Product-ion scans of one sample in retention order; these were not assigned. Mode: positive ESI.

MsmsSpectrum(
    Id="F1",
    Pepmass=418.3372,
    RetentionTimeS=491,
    mz_values=[138.0682, 150.0654, 165.1631, 175.0747, 176.0788, 177.0906, 178.0952, 311.2938, 312.2992, 418.3424],
    intensity_values=[0.16, 0.30, 0.09, 0.17, 0.08, 1.00, 0.27, 0.77, 0.13, 0.54]
)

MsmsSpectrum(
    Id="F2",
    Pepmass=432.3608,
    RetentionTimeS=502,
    mz_values=[135.0788, 151.0756, 152.0827, 164.0812, 189.0890, 190.0964, 191.1048, 192.1085, 414.3444, 432.3584],
    intensity_values=[0.10, 0.15, 0.18, 0.29, 0.13, 0.08, 1.00, 0.18, 0.07, 0.91]
)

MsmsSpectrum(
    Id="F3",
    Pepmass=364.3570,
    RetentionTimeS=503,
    mz_values=[85.1021, 87.0396, 182.0840, 183.1871, 252.2351, 263.1833, 266.2534, 286.1479, 291.2766, 364.3566],
    intensity_values=[0.07, 0.10, 0.07, 0.11, 0.10, 0.07, 0.07, 0.10, 0.07, 1.00]
)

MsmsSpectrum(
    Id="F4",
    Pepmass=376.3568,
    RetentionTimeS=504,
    mz_values=[88.1141, 92.0540, 169.1477, 196.1688, 239.1442, 247.2438, 281.1876, 320.0409, 326.3625, 376.3571],
    intensity_values=[0.07, 0.10, 0.08, 0.08, 0.09, 0.10, 0.07, 0.08, 0.09, 1.00]
)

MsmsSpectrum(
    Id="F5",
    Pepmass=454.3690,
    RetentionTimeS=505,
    mz_values=[121.0974, 123.1148, 154.1218, 166.1231, 219.2074, 301.2520, 372.3248, 373.3338, 452.5256, 454.3674],
    intensity_values=[0.11, 0.16, 0.47, 0.30, 0.12, 0.14, 1.00, 0.22, 0.16, 0.57]
)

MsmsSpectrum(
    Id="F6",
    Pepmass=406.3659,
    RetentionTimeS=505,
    mz_values=[99.0462, 145.0654, 151.0798, 154.1215, 155.1250, 166.1201, 167.1318, 195.1198, 212.0737, 406.3695],
    intensity_values=[0.03, 0.03, 0.04, 0.21, 0.07, 0.07, 0.03, 0.03, 0.03, 1.00]
)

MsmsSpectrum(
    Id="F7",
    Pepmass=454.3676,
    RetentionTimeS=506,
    mz_values=[135.1147, 154.1229, 166.1219, 219.2113, 301.2534, 372.3260, 373.3274, 452.5223, 454.3681],
    intensity_values=[0.04, 0.37, 0.15, 0.10, 0.14, 1.00, 0.19, 0.05, 0.43]
)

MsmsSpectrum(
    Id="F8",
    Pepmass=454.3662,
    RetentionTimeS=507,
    mz_values=[135.1179, 154.1219, 155.1258, 166.1196, 301.2542, 302.2531, 372.3245, 373.3279, 452.5113, 454.3704],
    intensity_values=[0.06, 0.35, 0.07, 0.18, 0.07, 0.06, 1.00, 0.18, 0.10, 0.20]
)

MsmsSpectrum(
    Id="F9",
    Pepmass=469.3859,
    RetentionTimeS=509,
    mz_values=[154.1224, 196.1326, 466.5364, 467.3332, 467.5361, 469.3840],
    intensity_values=[0.02, 0.02, 0.36, 0.22, 0.16, 1.00]
)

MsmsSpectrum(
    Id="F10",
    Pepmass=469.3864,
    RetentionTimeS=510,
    mz_values=[466.2957, 466.5352, 467.3333, 467.5385, 469.3866],
    intensity_values=[0.02, 0.20, 0.28, 0.14, 1.00]
)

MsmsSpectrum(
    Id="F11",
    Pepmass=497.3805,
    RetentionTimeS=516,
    mz_values=[494.5647, 495.5693, 497.3806],
    intensity_values=[1.00, 0.66, 0.63]
)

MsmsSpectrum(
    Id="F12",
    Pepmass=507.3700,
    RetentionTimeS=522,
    mz_values=[123.1168, 136.1209, 227.2097, 240.1533, 256.2614, 284.2884, 326.3496, 457.6724, 505.3253, 507.3626],
    intensity_values=[0.19, 0.16, 0.21, 0.23, 0.19, 0.21, 0.19, 0.20, 0.17, 1.00]
)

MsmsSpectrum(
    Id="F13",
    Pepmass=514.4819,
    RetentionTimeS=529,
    mz_values=[142.0267, 224.2357, 242.2442, 478.4577, 496.4729, 497.4802, 498.4800, 512.4404, 512.5038, 514.4847],
    intensity_values=[0.25, 0.20, 0.30, 0.18, 1.00, 0.26, 0.11, 0.11, 0.13, 0.99]
)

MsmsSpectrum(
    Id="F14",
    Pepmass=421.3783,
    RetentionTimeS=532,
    mz_values=[95.0866, 107.0879, 119.0845, 163.1458, 217.1967, 245.2256, 297.2576, 337.2868, 419.3373, 421.3794],
    intensity_values=[0.16, 0.15, 0.14, 0.19, 0.13, 0.19, 0.15, 0.17, 0.16, 1.00]
)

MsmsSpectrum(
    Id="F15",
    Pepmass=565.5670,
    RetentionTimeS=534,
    mz_values=[117.0900, 175.1296, 281.2936, 282.2799, 283.2870, 309.3254, 310.3087, 311.3148, 327.3345, 565.5695],
    intensity_values=[0.42, 0.49, 0.17, 0.73, 0.19, 0.23, 1.00, 0.22, 0.31, 0.98]
)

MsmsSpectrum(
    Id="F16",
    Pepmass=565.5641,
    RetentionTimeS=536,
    mz_values=[117.0900, 175.1335, 233.1730, 282.2796, 299.3044, 310.3086, 311.3190, 327.3373, 562.4888, 565.5683],
    intensity_values=[0.19, 0.23, 0.14, 0.78, 0.14, 1.00, 0.14, 0.23, 0.17, 0.54]
)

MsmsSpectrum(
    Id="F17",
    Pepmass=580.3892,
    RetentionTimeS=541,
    mz_values=[95.0835, 117.0904, 227.1961, 255.2304, 279.2332, 282.2838, 559.4792, 561.4893, 577.4827, 580.3902],
    intensity_values=[0.08, 0.10, 0.14, 0.13, 0.07, 0.06, 0.08, 0.15, 0.07, 1.00]
)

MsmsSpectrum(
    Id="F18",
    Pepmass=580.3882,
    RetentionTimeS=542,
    mz_values=[175.1349, 186.1293, 227.1983, 324.2923, 561.4879, 562.4924, 564.5415, 577.4820, 578.4112, 580.3887],
    intensity_values=[0.07, 0.05, 0.09, 0.05, 0.21, 0.09, 0.05, 0.06, 0.08, 1.00]
)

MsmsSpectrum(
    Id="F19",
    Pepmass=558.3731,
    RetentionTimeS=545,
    mz_values=[124.0865, 126.0672, 433.3354, 537.5042, 543.4820, 555.4234, 555.5223, 556.4179, 556.4609, 558.3784],
    intensity_values=[0.34, 0.23, 0.13, 0.33, 0.15, 0.15, 0.28, 0.14, 0.22, 1.00]
)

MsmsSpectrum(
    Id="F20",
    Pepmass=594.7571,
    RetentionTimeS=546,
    mz_values=[117.0900, 175.1330, 186.1236, 204.1527, 215.1443, 233.1738, 244.1661, 310.3074, 313.2688, 591.3732],
    intensity_values=[1.00, 0.28, 0.20, 0.29, 0.27, 0.29, 0.21, 0.18, 0.20, 0.18]
)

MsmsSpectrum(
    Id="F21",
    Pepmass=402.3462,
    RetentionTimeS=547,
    mz_values=[136.0498, 137.0591, 138.0600, 177.0890, 178.0917, 191.1079, 375.3459, 400.2540, 400.3679, 402.3493],
    intensity_values=[0.07, 0.21, 0.06, 0.24, 0.03, 0.07, 0.03, 0.04, 0.04, 1.00]
)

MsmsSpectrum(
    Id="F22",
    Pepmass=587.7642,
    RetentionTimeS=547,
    mz_values=[99.0791, 115.0756, 117.0899, 175.1308, 233.1718, 248.9792, 291.2166, 584.3905, 584.4561, 585.4639],
    intensity_values=[0.17, 0.19, 1.00, 0.57, 0.23, 0.15, 0.39, 0.18, 0.30, 0.16]
)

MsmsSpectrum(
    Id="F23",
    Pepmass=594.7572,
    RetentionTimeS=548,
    mz_values=[81.0318, 99.0794, 115.0728, 117.0873, 175.1289, 186.1216, 215.1450, 244.1641, 273.1817, 310.3112],
    intensity_values=[0.38, 0.49, 0.26, 0.58, 1.00, 0.51, 0.37, 0.33, 0.24, 0.31]
)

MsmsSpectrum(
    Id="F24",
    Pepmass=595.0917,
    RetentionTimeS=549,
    mz_values=[108.0889, 117.0894, 175.1324, 186.1233, 215.1468, 233.1719, 273.1914, 389.2708, 390.2564, 447.2924],
    intensity_values=[0.16, 1.00, 0.56, 0.33, 0.30, 0.38, 0.23, 0.13, 0.20, 0.14]
)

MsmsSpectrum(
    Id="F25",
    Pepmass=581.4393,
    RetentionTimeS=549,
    mz_values=[581.4395],
    intensity_values=[1.00]
)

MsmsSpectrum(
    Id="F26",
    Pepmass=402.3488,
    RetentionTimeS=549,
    mz_values=[136.0514, 137.0587, 138.0659, 150.0657, 151.0735, 163.0756, 177.0900, 178.0951, 191.1051, 402.3483],
    intensity_values=[0.11, 0.35, 0.12, 0.04, 0.03, 0.05, 0.29, 0.03, 0.04, 1.00]
)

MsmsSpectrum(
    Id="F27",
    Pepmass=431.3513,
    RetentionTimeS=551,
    mz_values=[85.1010, 98.9832, 137.0589, 151.0743, 165.0881, 167.0679, 203.1022, 207.1004, 429.3703, 431.3530],
    intensity_values=[0.07, 0.53, 0.09, 0.19, 0.16, 0.38, 0.06, 0.06, 0.09, 1.00]
)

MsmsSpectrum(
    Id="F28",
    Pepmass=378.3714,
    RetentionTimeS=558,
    mz_values=[117.0694, 166.1229, 196.1279, 227.1991, 231.2008, 293.2289, 340.2521, 358.2742, 359.2188, 378.3743],
    intensity_values=[0.04, 0.04, 0.04, 0.03, 0.05, 0.05, 0.03, 0.03, 0.04, 1.00]
)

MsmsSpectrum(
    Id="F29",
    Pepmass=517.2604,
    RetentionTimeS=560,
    mz_values=[462.2782, 474.1974, 475.2061, 488.2195, 489.2237, 489.2664, 514.4276, 515.3533, 515.5690, 517.2599],
    intensity_values=[0.05, 0.04, 0.04, 0.15, 0.07, 0.03, 0.08, 0.33, 0.04, 1.00]
)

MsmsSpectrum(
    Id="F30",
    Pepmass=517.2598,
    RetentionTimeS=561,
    mz_values=[431.2230, 446.2334, 461.2746, 473.1911, 474.2023, 488.2178, 489.2220, 515.3131, 515.3541, 517.2589],
    intensity_values=[0.02, 0.03, 0.03, 0.05, 0.03, 0.10, 0.06, 0.04, 0.07, 1.00]
)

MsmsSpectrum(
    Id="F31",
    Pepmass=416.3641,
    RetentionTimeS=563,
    mz_values=[150.0666, 151.0745, 152.0792, 177.0916, 191.1053, 192.1094, 205.1240, 206.1246, 414.3731, 416.3637],
    intensity_values=[0.11, 0.51, 0.04, 0.03, 0.15, 0.02, 0.03, 0.02, 0.16, 1.00]
)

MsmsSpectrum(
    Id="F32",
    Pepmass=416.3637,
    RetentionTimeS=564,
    mz_values=[150.0661, 151.0746, 152.0791, 177.0884, 191.1056, 205.1213, 414.3717, 416.3654],
    intensity_values=[0.09, 0.63, 0.11, 0.04, 0.16, 0.04, 0.05, 1.00]
)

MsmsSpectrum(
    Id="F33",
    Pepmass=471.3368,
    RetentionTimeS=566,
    mz_values=[104.9939, 188.0704, 248.2418, 259.2406, 428.3875, 429.3876, 430.3691, 430.4140, 468.5465, 471.3341],
    intensity_values=[0.14, 0.07, 0.07, 0.07, 0.51, 0.25, 0.07, 0.07, 0.15, 1.00]
)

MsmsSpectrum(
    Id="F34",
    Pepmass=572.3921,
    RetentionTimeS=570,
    mz_values=[135.1139, 284.2849, 552.5170, 553.3907, 569.3092, 569.5281, 569.5646, 570.4641, 570.5430, 572.3885],
    intensity_values=[0.09, 0.10, 0.08, 0.08, 0.14, 0.09, 0.18, 0.08, 0.17, 1.00]
)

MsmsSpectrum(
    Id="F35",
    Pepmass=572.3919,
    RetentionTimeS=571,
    mz_values=[197.1309, 267.2812, 268.2394, 551.5213, 552.5294, 553.5436, 569.2865, 569.3268, 570.5434, 572.3915],
    intensity_values=[0.08, 0.07, 0.08, 0.22, 0.34, 0.13, 0.07, 0.08, 0.28, 1.00]
)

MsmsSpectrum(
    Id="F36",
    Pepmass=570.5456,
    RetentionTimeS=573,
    mz_values=[254.2822, 266.2836, 268.2622, 284.2925, 285.2944, 534.5169, 550.5154, 552.5346, 553.5370, 570.5477],
    intensity_values=[0.16, 0.23, 0.11, 0.37, 0.10, 0.24, 0.11, 0.55, 0.24, 1.00]
)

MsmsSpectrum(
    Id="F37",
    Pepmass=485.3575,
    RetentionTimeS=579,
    mz_values=[104.9909, 119.0073, 185.1302, 243.1530, 312.2948, 386.3922, 444.2572, 482.2548, 482.5537, 485.3579],
    intensity_values=[0.05, 0.08, 0.03, 0.03, 0.03, 0.04, 0.04, 0.07, 0.06, 1.00]
)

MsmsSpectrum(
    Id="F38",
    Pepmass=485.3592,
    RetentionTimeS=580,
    mz_values=[83.0859, 104.9909, 119.0100, 217.1176, 454.4106, 458.7834, 482.2351, 482.4371, 482.5693, 485.3578],
    intensity_values=[0.12, 0.07, 0.10, 0.07, 0.07, 0.06, 0.06, 0.06, 0.13, 1.00]
)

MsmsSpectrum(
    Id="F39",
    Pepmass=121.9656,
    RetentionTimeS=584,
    mz_values=[80.9451, 98.9497, 121.9654],
    intensity_values=[0.06, 0.02, 1.00]
)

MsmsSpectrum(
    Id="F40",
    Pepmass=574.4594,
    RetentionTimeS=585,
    mz_values=[166.1186, 181.1185, 454.2087, 529.3786, 558.5354, 570.4435, 571.4184, 572.4359, 572.5367, 574.4581],
    intensity_values=[0.08, 0.07, 0.07, 0.06, 0.05, 0.06, 0.12, 0.11, 0.07, 1.00]
)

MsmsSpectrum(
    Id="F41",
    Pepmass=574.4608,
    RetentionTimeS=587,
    mz_values=[97.1009, 101.0707, 259.9920, 270.2838, 295.1844, 297.1765, 478.3770, 571.4377, 572.4156, 574.4614],
    intensity_values=[0.10, 0.09, 0.08, 0.09, 0.07, 0.08, 0.09, 0.13, 0.10, 1.00]
)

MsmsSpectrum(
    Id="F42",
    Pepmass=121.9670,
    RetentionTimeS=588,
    mz_values=[94.0667, 121.9655],
    intensity_values=[0.06, 1.00]
)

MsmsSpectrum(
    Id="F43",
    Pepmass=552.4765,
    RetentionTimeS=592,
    mz_values=[138.1237, 139.1296, 154.1223, 166.1201, 167.1254, 288.2998, 310.3081, 437.2550, 550.5136, 552.4726],
    intensity_values=[0.05, 0.08, 0.08, 0.74, 0.07, 0.07, 0.06, 0.08, 0.05, 1.00]
)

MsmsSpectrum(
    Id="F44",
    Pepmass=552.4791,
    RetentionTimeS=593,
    mz_values=[137.1293, 138.1286, 139.1267, 154.1232, 166.1223, 167.1248, 270.2645, 287.2713, 310.1223, 552.4799],
    intensity_values=[0.04, 0.05, 0.05, 0.24, 0.58, 0.09, 0.04, 0.05, 0.05, 1.00]
)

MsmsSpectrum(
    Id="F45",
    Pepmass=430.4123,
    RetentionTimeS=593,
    mz_values=[109.0975, 123.1145, 137.1342, 146.1042, 165.0890, 289.2902, 397.3834, 398.3815, 428.3079, 428.4062],
    intensity_values=[0.31, 0.32, 0.30, 0.29, 0.56, 0.37, 1.00, 0.28, 0.90, 0.31]
)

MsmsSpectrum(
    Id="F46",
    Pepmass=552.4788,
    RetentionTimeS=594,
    mz_values=[154.1218, 155.1278, 166.1221, 167.1249, 550.6201, 552.4799],
    intensity_values=[0.36, 0.03, 0.71, 0.10, 0.03, 1.00]
)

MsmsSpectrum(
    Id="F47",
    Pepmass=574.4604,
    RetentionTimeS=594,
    mz_values=[140.0814, 154.1251, 166.1215, 188.0622, 205.1251, 423.3813, 427.3250, 571.4175, 572.3911, 574.4612],
    intensity_values=[0.07, 0.18, 0.15, 0.08, 0.08, 0.08, 0.08, 0.09, 0.17, 1.00]
)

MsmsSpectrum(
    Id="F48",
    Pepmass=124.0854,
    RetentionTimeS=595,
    mz_values=[83.0604, 107.0588, 109.0748, 117.8856, 124.0860],
    intensity_values=[0.01, 0.02, 0.01, 0.01, 1.00]
)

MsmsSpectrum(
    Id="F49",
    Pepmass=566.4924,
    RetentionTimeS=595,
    mz_values=[154.1207, 180.1371, 264.2644, 282.2780, 395.3685, 499.3697, 500.3758, 546.5230, 563.3934, 566.4973],
    intensity_values=[0.32, 0.72, 0.21, 0.12, 0.08, 0.21, 0.12, 0.24, 0.14, 1.00]
)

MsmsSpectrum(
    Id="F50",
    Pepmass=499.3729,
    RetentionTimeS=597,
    mz_values=[104.9918, 105.9946, 123.0035, 133.0582, 175.0760, 457.3353, 496.5656, 497.3477, 497.4200, 499.3737],
    intensity_values=[0.25, 0.02, 0.03, 0.03, 0.02, 0.05, 0.10, 0.05, 0.06, 1.00]
)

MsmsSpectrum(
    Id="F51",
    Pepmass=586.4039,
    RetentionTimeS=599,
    mz_values=[107.0858, 135.1189, 181.1419, 198.1411, 329.2843, 357.2002, 548.5307, 584.4771, 584.5062, 586.4107],
    intensity_values=[0.26, 0.36, 0.31, 0.25, 0.23, 0.25, 0.26, 0.34, 0.26, 1.00]
)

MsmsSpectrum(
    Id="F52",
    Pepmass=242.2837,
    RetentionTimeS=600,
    mz_values=[115.0348, 127.0743, 173.1031, 242.2852],
    intensity_values=[0.04, 0.03, 0.03, 1.00]
)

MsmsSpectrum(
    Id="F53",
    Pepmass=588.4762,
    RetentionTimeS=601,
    mz_values=[154.1193, 306.9903, 509.5694, 530.0046, 585.3444, 585.4919, 586.4070, 586.4711, 586.9103, 588.4763],
    intensity_values=[0.02, 0.01, 0.01, 0.01, 0.01, 0.01, 0.08, 0.01, 0.04, 1.00]
)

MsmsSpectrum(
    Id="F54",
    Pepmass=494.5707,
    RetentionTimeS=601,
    mz_values=[98.9821, 156.0922, 203.1457, 241.2625, 271.3176, 301.0077, 376.2281, 492.5402, 492.9370, 494.5685],
    intensity_values=[0.02, 0.01, 0.01, 0.01, 0.02, 0.01, 0.02, 0.02, 0.01, 1.00]
)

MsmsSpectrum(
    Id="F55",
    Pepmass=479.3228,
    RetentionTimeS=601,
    mz_values=[87.0448, 98.9839, 124.9367, 435.3733, 443.4081, 459.3887, 476.4140, 477.2252, 477.3853, 479.3257],
    intensity_values=[0.07, 0.22, 0.09, 0.11, 0.06, 0.09, 0.08, 0.08, 0.06, 1.00]
)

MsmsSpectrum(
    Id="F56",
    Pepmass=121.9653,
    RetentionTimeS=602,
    mz_values=[103.9527, 121.9655],
    intensity_values=[0.02, 1.00]
)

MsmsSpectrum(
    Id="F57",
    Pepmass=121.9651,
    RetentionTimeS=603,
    mz_values=[90.9314, 121.9651],
    intensity_values=[0.04, 1.00]
)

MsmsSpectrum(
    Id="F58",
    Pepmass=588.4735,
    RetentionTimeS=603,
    mz_values=[111.0928, 157.1022, 176.1332, 181.1405, 436.3982, 585.3999, 586.4158, 586.4864, 586.8425, 588.4745],
    intensity_values=[0.01, 0.01, 0.01, 0.02, 0.02, 0.01, 0.02, 0.01, 0.01, 1.00]
)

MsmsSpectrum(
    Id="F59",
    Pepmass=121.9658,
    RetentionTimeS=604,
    mz_values=[121.1030, 121.9451, 121.9655, 122.0565, 122.0942],
    intensity_values=[0.05, 0.06, 1.00, 0.04, 0.10]
)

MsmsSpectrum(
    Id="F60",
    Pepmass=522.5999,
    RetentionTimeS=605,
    mz_values=[89.0584, 133.0840, 199.9059, 450.9861, 475.1558, 479.3238, 480.3302, 507.5023, 519.3149, 522.5991],
    intensity_values=[0.05, 0.09, 0.06, 0.06, 0.06, 0.05, 0.10, 0.06, 0.08, 1.00]
)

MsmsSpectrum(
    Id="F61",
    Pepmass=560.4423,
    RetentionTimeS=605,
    mz_values=[84.0437, 134.0284, 225.1651, 263.2481, 265.2773, 283.2553, 515.3137, 557.4910, 557.5129, 560.4416],
    intensity_values=[0.29, 0.28, 0.28, 0.32, 0.34, 0.32, 0.59, 0.48, 0.54, 1.00]
)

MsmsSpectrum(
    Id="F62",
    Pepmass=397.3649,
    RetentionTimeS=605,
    mz_values=[95.0820, 185.1059, 186.1086, 187.1235, 239.1468, 257.2257, 353.2471, 377.2140, 395.1179, 395.7485],
    intensity_values=[0.44, 0.76, 0.32, 1.00, 0.50, 0.36, 0.45, 0.77, 0.38, 0.33]
)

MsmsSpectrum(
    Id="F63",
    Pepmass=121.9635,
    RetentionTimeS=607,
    mz_values=[103.9589, 121.9661],
    intensity_values=[0.04, 1.00]
)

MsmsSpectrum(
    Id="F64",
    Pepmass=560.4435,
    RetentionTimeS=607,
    mz_values=[98.9841, 131.0887, 259.0571, 269.2519, 282.2833, 310.2132, 350.2416, 458.2773, 558.4444, 560.4439],
    intensity_values=[0.16, 0.13, 0.14, 0.15, 0.14, 0.13, 0.13, 0.18, 0.17, 1.00]
)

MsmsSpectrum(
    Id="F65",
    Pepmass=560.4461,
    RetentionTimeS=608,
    mz_values=[124.0834, 128.0806, 198.2239, 262.2596, 514.4709, 515.3204, 557.4019, 557.4507, 558.3927, 558.4318],
    intensity_values=[1.00, 0.54, 0.60, 0.58, 0.71, 0.83, 0.83, 0.83, 0.77, 0.85]
)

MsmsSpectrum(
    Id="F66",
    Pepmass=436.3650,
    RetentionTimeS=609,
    mz_values=[98.9838, 116.9964, 173.1313, 243.1041, 379.2162, 406.3481, 434.1684, 434.2546],
    intensity_values=[1.00, 0.14, 0.08, 0.07, 0.06, 0.05, 0.05, 0.06]
)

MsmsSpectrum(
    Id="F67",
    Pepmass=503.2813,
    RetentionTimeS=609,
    mz_values=[109.0656, 111.1146, 173.1232, 311.1381, 437.2416, 457.2939, 458.2702, 501.3120, 501.3632, 503.2846],
    intensity_values=[0.11, 0.05, 0.11, 0.05, 0.05, 0.06, 0.05, 0.06, 0.07, 1.00]
)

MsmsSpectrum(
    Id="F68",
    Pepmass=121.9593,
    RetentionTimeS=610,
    mz_values=[98.9446],
    intensity_values=[1.00]
)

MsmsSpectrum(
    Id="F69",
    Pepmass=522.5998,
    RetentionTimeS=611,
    mz_values=[89.0588, 151.0747, 254.2410, 401.3446, 479.3160, 519.3665, 519.4724, 520.2543, 520.5818, 522.6002],
    intensity_values=[0.05, 0.06, 0.04, 0.04, 0.04, 0.05, 0.05, 0.06, 0.17, 1.00]
)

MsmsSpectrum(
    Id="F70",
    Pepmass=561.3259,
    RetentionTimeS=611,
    mz_values=[124.0364, 133.1000, 330.8375, 492.9841, 515.3203, 521.2681, 559.2387, 559.3770, 559.5184, 561.3281],
    intensity_values=[0.07, 0.07, 0.07, 0.07, 0.08, 0.07, 0.07, 1.00, 0.24, 0.87]
)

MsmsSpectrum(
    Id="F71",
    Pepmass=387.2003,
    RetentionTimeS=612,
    mz_values=[125.0954, 168.0405, 206.8031, 212.0913, 220.0529, 371.2270, 385.2126, 385.2595, 385.3500, 387.2001],
    intensity_values=[0.07, 0.07, 0.05, 0.10, 0.07, 0.07, 0.06, 0.23, 0.16, 1.00]
)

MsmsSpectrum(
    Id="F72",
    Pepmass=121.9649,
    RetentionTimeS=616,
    mz_values=[80.9397, 121.9654],
    intensity_values=[0.05, 1.00]
)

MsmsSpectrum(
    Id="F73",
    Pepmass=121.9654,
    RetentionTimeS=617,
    mz_values=[103.8860, 121.9655],
    intensity_values=[0.03, 1.00]
)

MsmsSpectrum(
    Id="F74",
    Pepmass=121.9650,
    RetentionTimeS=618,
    mz_values=[91.2283, 96.7828, 121.9658],
    intensity_values=[0.04, 0.06, 1.00]
)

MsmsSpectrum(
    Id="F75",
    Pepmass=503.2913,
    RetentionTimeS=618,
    mz_values=[131.0858, 147.1194, 212.1067, 264.2402, 272.7692, 311.2944, 394.3121, 426.0624, 457.2745, 501.3430],
    intensity_values=[0.43, 0.42, 0.37, 0.50, 0.40, 0.32, 0.26, 0.31, 0.35, 1.00]
)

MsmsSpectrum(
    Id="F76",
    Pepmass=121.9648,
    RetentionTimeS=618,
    mz_values=[100.9528, 121.9651],
    intensity_values=[0.02, 1.00]
)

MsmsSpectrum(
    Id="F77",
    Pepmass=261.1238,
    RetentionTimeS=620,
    mz_values=[150.0951, 174.1858, 259.1283],
    intensity_values=[0.84, 1.00, 0.64]
)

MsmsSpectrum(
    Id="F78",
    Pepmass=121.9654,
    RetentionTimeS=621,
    mz_values=[100.9461, 103.0016, 121.9644],
    intensity_values=[0.03, 0.05, 1.00]
)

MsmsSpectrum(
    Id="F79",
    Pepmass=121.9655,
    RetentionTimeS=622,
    mz_values=[106.9570, 121.9646],
    intensity_values=[0.02, 1.00]
)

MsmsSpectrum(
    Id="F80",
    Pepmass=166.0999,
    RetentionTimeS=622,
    mz_values=[83.0596, 124.0850, 125.0702],
    intensity_values=[0.07, 1.00, 0.17]
)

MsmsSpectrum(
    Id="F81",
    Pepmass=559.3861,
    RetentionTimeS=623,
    mz_values=[347.2117, 355.0702, 379.1431, 465.2289, 494.9911, 515.3206, 556.9152, 557.3654, 557.3948, 559.3796],
    intensity_values=[0.12, 0.12, 0.09, 0.11, 0.09, 0.16, 0.09, 0.17, 0.12, 1.00]
)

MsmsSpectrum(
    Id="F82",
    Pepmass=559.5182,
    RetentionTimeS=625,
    mz_values=[88.0463, 144.0963, 231.2234, 450.9024, 469.3157, 518.5911, 556.5125, 557.4420, 557.9030, 559.5189],
    intensity_values=[0.02, 0.02, 0.02, 0.02, 0.02, 0.02, 0.02, 0.02, 0.01, 1.00]
)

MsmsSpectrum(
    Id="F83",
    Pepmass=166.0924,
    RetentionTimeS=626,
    mz_values=[83.0587, 124.0859, 125.0754, 148.0875, 166.0949],
    intensity_values=[0.05, 0.58, 0.21, 0.07, 1.00]
)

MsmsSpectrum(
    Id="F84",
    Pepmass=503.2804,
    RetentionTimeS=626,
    mz_values=[176.0717, 316.2235, 334.1905, 443.3034, 457.3016, 458.2835, 459.2965, 501.1100, 501.3545, 503.2831],
    intensity_values=[0.09, 0.10, 0.07, 0.08, 0.18, 0.12, 0.07, 0.11, 0.31, 1.00]
)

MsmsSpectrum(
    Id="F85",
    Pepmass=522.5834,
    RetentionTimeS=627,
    mz_values=[95.0867, 97.0744, 124.0885, 171.1419, 270.3157, 453.1704, 455.4329, 507.4028, 520.5049, 520.5726],
    intensity_values=[0.50, 0.43, 0.55, 0.68, 1.00, 0.35, 0.53, 0.47, 0.35, 0.55]
)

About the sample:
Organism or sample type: Homo sapiens
Acquired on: maXis
Study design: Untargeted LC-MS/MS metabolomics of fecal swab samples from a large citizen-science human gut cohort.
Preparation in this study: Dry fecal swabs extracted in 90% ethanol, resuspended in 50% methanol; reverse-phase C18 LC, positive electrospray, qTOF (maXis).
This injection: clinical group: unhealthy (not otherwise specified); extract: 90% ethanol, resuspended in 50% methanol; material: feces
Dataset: AmericanGut3K dataset
Accession: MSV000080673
